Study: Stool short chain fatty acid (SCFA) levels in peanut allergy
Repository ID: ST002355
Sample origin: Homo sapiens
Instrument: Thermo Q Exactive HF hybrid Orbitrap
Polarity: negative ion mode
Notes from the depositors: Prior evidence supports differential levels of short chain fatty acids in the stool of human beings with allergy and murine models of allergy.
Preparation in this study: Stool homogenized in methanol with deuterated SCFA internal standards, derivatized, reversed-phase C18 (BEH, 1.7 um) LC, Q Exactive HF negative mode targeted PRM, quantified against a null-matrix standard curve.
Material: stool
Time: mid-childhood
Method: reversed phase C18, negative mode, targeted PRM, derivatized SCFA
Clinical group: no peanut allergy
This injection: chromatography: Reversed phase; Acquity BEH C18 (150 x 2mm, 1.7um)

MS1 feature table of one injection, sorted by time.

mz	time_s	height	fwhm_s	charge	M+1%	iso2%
221.0788	351	1.8e4	2	-	-	-
205.9658	351	1.6e4	4	-	-	-
378.9187	351	1.9e4	8	-	-	-
190.0384	351	4.0e4	14	-	-	-
287.1264	351	2.4e4	62	-	-	-
205.0839	351	2.0e4	10	-	-	-
340.1166	351	1.9e4	3	-	-	-
326.1010	351	1.6e4	2	-	-	-
311.0565	352	3.7e4	5	-	-	-
227.7933	352	2.9e4	10	-	-	-
323.9380	352	2.6e4	5	-	-	-
191.9295	352	2.4e4	6	-	-	-
208.9340	352	3.3e4	10	-	-	-
257.8192	352	1.9e4	2	-	-	-
179.0647	353	4.8e4	10	-	-	-
260.1154	353	3.3e4	87	-	-	-
206.0758	353	2.6e4	7	-	-	-
304.1165	353	1.9e4	5	-	-	-
222.0518	353	1.8e4	4	-	-	-
170.8701	353	1.8e4	4	-	-	-
153.0519	353	4.6e4	7	-	-	-
392.1407	353	4.3e4	5	-	-	-
294.0847	353	2.2e4	9	-	-	-
272.0792	353	2.1e4	1	-	-	-
172.0714	353	2.0e4	12	-	-	-
299.0011	353	4.7e4	6	-	-	-
267.0738	353	3.9e4	3	-	-	-
277.0943	353	3.8e4	4	-	-	-
328.1166	353	3.4e4	14	-	-	-
246.9420	353	3.1e4	142	-	-	-
331.1163	353	3.0e4	6	-	-	-
195.9765	353	2.8e4	2	-	-	-
190.0811	353	2.6e4	4	-	-	-
281.1158	353	2.5e4	14	-	-	-
279.0736	353	2.5e4	4	-	-	-
286.0948	353	2.5e4	10	-	-	-
282.0925	353	2.5e4	6	-	-	-
183.0880	353	2.4e4	3	-	-	-
162.0494	353	2.4e4	3	-	-	-
338.0043	353	2.2e4	3	-	-	-
254.1048	353	2.1e4	32	-	-	-
288.1217	353	2.1e4	4	-	-	-
265.0845	353	2.0e4	2	-	-	-
161.0553	353	2.0e4	4	-	-	-
295.1058	353	1.9e4	6	-	-	-
337.1171	353	1.9e4	3	-	-	-
258.1108	353	1.8e4	3	-	-	-
203.0334	353	1.8e4	6	-	-	-
204.0354	353	1.7e4	4	-	-	-
192.0522	354	4.1e4	8	-	-	-
168.9886	354	3.0e4	59	-	-	-
166.0726	354	2.7e4	18	-	-	-
187.0729	354	2.6e4	3	-	-	-
241.0497	354	2.5e4	15	-	-	-
188.0652	354	2.5e4	8	-	-	-
219.0996	354	2.5e4	4	-	-	-
261.0994	354	2.4e4	17	-	-	-
267.1102	354	2.3e4	13	-	-	-
282.0846	354	2.2e4	2	-	-	-
275.1265	354	2.1e4	13	-	-	-
193.0363	354	2.0e4	3	-	-	-
182.0881	354	4.1e4	6	-	-	-
395.1593	354	4.0e4	7	-	-	-
171.9570	354	3.2e4	11	-	-	-
295.9823	354	3.0e4	7	-	-	-
251.9952	354	2.8e4	7	-	-	-
224.0866	354	2.7e4	8	-	-	-
234.0494	354	2.6e4	3	-	-	-
294.8702	354	2.4e4	16	-	-	-
176.0934	354	2.1e4	6	-	-	-
389.1221	354	1.6e4	3	-	-	-
263.0525	354	3.9e4	6	-	-	-
203.8684	354	3.3e4	19	-	-	-
304.9140	354	3.1e4	189	-	-	-
213.0705	354	3.1e4	4	-	-	-
286.0875	354	3.0e4	5	-	-	-
303.9955	354	2.8e4	5	-	-	-
307.8561	354	2.6e4	3	-	-	-
339.9875	354	2.5e4	5	-	-	-
200.1655	354	2.1e4	2	-	-	-
176.9596	354	2.0e4	15	-	-	-
331.9698	354	1.8e4	2	-	-	-
257.0527	354	4.8e4	6	-	-	-
154.0692	354	4.1e4	6	-	-	-
343.0065	354	4.0e4	7	-	-	-
426.1020	354	3.9e4	4	-	-	-
293.9668	354	3.9e4	7	-	-	-
163.9073	354	3.7e4	12	-	-	-
243.0813	354	3.5e4	8	-	-	-
281.1085	354	3.0e4	8	-	-	-
318.9221	354	2.9e4	3	-	-	-
174.8865	354	2.5e4	102	-	-	-
255.8221	354	2.4e4	3	-	-	-
320.9191	354	2.1e4	2	-	-	-
182.9209	355	3.9e4	10	-	-	-
295.0434	355	3.6e4	7	-	-	-
226.0499	355	2.2e4	3	-	-	-
201.8013	355	1.7e4	1	-	-	-
182.0837	355	4.0e4	7	-	-	-
240.0736	355	3.0e4	6	-	-	-
162.0188	355	2.6e4	5	-	-	-
203.3273	355	2.6e4	4	-	-	-
190.8878	355	2.2e4	3	-	-	-
293.9822	355	3.6e4	6	-	-	-
216.8298	355	2.5e4	98	-	-	-
289.9369	355	2.5e4	5	-	-	-
200.1659	355	2.1e4	3	-	-	-
191.9457	355	1.9e4	4	-	-	-
275.9060	355	1.7e4	3	-	-	-
240.0625	355	2.9e4	7	-	-	-
199.8989	355	2.5e4	26	-	-	-
204.9341	355	2.4e4	11	-	-	-
226.9946	355	1.8e4	4	-	-	-
283.0683	355	1.7e4	1	-	-	-
184.9179	355	1.5e4	3	-	-	-
292.0342	356	4.1e4	6	-	-	-
320.0656	356	2.5e4	3	-	-	-
292.0247	356	2.4e4	5	-	-	-
211.0468	356	2.4e4	6	-	-	-
271.9213	356	2.2e4	2	-	-	-
215.8680	356	4.8e4	10	-	-	-
406.9672	356	4.4e4	5	-	-	-
197.9225	356	2.3e4	2	-	-	-
175.0272	356	2.0e4	7	-	-	-
170.8700	356	1.7e4	2	-	-	-
216.9368	357	2.3e4	5	-	-	-
401.1710	357	3.1e4	4	-	-	-
362.8758	357	2.3e4	50	-	-	-
304.1053	357	2.2e4	5	-	-	-
294.1211	357	1.9e4	10	-	-	-
182.9210	357	2.7e4	2	-	-	-
191.9295	357	2.7e4	17	-	-	-
205.0839	357	2.1e4	23	-	-	-
251.9952	357	2.0e4	13	-	-	-
186.0667	358	4.1e4	4	-	-	-
165.0297	358	3.3e4	7	-	-	-
161.0348	358	3.3e4	5	-	-	-
314.1010	358	3.2e4	12	-	-	-
174.0301	358	3.1e4	4	-	-	-
272.0792	358	3.0e4	5	-	-	-
254.0896	358	2.7e4	15	-	-	-
317.1005	358	2.6e4	5	-	-	-
255.0735	358	2.6e4	9	-	-	-
305.0642	358	2.6e4	4	-	-	-
180.0519	358	2.5e4	5	-	-	-
313.1057	358	2.4e4	16	-	-	-
306.1210	358	2.2e4	2	-	-	-
181.0514	358	2.2e4	7	-	-	-
215.0337	358	2.1e4	1	-	-	-
258.1108	358	2.1e4	2	-	-	-
151.0139	358	2.1e4	4	-	-	-
189.0889	358	2.1e4	4	-	-	-
273.0743	358	2.1e4	4	-	-	-
290.1009	358	1.9e4	3	-	-	-
252.0891	358	1.9e4	4	-	-	-
325.1169	358	1.8e4	4	-	-	-
160.0143	358	1.7e4	3	-	-	-
193.0362	358	1.7e4	1	-	-	-
246.0632	358	3.2e4	9	-	-	-
187.0732	358	2.9e4	4	-	-	-
302.1008	358	2.9e4	5	-	-	-
288.1103	358	2.7e4	6	-	-	-
167.0647	358	2.3e4	3	-	-	-
313.1168	358	2.3e4	3	-	-	-
272.1155	358	2.3e4	7	-	-	-
275.1264	358	2.2e4	5	-	-	-
210.0628	358	2.1e4	2	-	-	-
225.0547	358	2.0e4	10	-	-	-
161.0555	358	2.0e4	5	-	-	-
222.0782	358	1.9e4	4	-	-	-
205.9657	358	1.8e4	3	-	-	-
267.0736	358	2.0e4	3	-	-	-
212.9824	359	1.9e4	3	-	-	-
197.0265	359	4.4e4	2	-	-	-
234.0629	359	4.0e4	4	-	-	-
233.1042	359	3.6e4	2	-	-	-
276.0740	359	3.1e4	7	-	-	-
222.0880	359	3.0e4	3	-	-	-
265.0844	359	3.0e4	4	-	-	-
315.1214	359	3.0e4	6	-	-	-
331.1162	359	2.9e4	2	-	-	-
288.1216	359	2.9e4	3	-	-	-
245.0680	359	2.9e4	5	-	-	-
240.1001	359	2.8e4	33	-	-	-
180.0601	359	2.7e4	7	-	-	-
219.0996	359	2.7e4	2	-	-	-
299.0899	359	2.6e4	5	-	-	-
199.0387	359	2.5e4	42	-	-	-
150.0299	359	2.5e4	10	-	-	-
200.0227	359	2.5e4	2	-	-	-
215.1046	359	2.5e4	3	-	-	-
286.0949	359	2.5e4	24	-	-	-
156.0307	359	2.5e4	3	-	-	-
239.0683	359	2.4e4	4	-	-	-
238.0839	359	2.4e4	5	-	-	-
267.1102	359	2.3e4	11	-	-	-
299.1263	359	2.3e4	5	-	-	-
206.0758	359	2.3e4	8	-	-	-
183.0881	359	2.3e4	11	-	-	-
269.0894	359	2.2e4	15	-	-	-
